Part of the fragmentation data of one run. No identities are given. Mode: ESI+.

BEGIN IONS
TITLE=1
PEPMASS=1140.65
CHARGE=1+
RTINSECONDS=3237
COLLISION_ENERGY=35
1122.65 33
1121.61 36
1112.76 3
1111.61 3
1082.63 83
1081.68 100
1054.60 2
1053.65 2
1011.57 3
1010.58 5
END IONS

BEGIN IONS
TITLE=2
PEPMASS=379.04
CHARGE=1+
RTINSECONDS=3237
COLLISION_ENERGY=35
310.97 100
309.99 33
END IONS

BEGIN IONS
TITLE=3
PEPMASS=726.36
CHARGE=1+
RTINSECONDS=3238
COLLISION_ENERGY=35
709.41 22
708.41 49
707.39 39
613.51 21
609.27 100
597.32 33
596.41 26
537.90 6
456.51 7
311.31 6
END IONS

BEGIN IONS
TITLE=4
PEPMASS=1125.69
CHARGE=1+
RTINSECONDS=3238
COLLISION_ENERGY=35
1107.68 24
1106.69 22
1097.71 3
1096.63 4
1067.61 87
1066.58 100
1039.67 4
1038.70 3
996.72 6
995.65 6
END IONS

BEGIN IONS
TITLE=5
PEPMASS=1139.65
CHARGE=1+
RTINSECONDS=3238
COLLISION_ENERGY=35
1121.62 46
1111.57 4
1082.58 2
1081.59 100
1080.94 11
1053.79 3
1010.57 5
879.60 2
END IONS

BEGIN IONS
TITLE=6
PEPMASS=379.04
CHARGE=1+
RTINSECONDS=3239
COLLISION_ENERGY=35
310.98 100
310.00 30
END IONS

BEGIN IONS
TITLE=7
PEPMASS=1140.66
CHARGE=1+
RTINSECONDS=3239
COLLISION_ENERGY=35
1122.60 41
1121.64 30
1112.69 3
1111.63 3
1082.59 100
1081.60 81
1054.69 3
1053.64 2
1011.64 4
1010.53 4
END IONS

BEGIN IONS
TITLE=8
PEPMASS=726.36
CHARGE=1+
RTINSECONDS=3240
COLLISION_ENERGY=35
709.42 36
708.61 32
707.43 100
695.36 16
614.11 21
613.42 41
609.23 53
608.24 27
597.51 76
419.35 16
END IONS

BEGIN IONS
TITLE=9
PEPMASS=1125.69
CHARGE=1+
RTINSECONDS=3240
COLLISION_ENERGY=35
1107.68 18
1106.66 25
1097.71 2
1096.72 4
1067.62 66
1066.61 100
1039.54 3
1038.48 3
996.68 4
995.72 6
END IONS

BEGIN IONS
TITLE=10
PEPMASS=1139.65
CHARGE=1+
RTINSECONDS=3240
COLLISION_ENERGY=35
1121.56 37
1111.55 3
1082.56 2
1081.57 100
1053.57 3
1010.59 4
END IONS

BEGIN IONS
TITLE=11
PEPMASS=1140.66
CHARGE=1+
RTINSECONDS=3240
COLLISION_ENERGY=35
1122.59 42
1121.58 23
1112.68 3
1082.58 100
1081.63 72
1054.65 3
1053.57 2
1011.66 2
1010.78 4
END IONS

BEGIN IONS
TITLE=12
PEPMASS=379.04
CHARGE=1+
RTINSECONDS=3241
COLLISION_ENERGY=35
310.96 100
310.00 32
END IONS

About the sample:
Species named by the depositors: Brassica oleracea var. capitata
Mass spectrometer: LTQ-FT (Thermo Fisher Scientific)
This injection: organism: Brassica oleracea var. capitata; treatment: 6t compost; tissue: leaf; cultivar: YR Seisyun
Data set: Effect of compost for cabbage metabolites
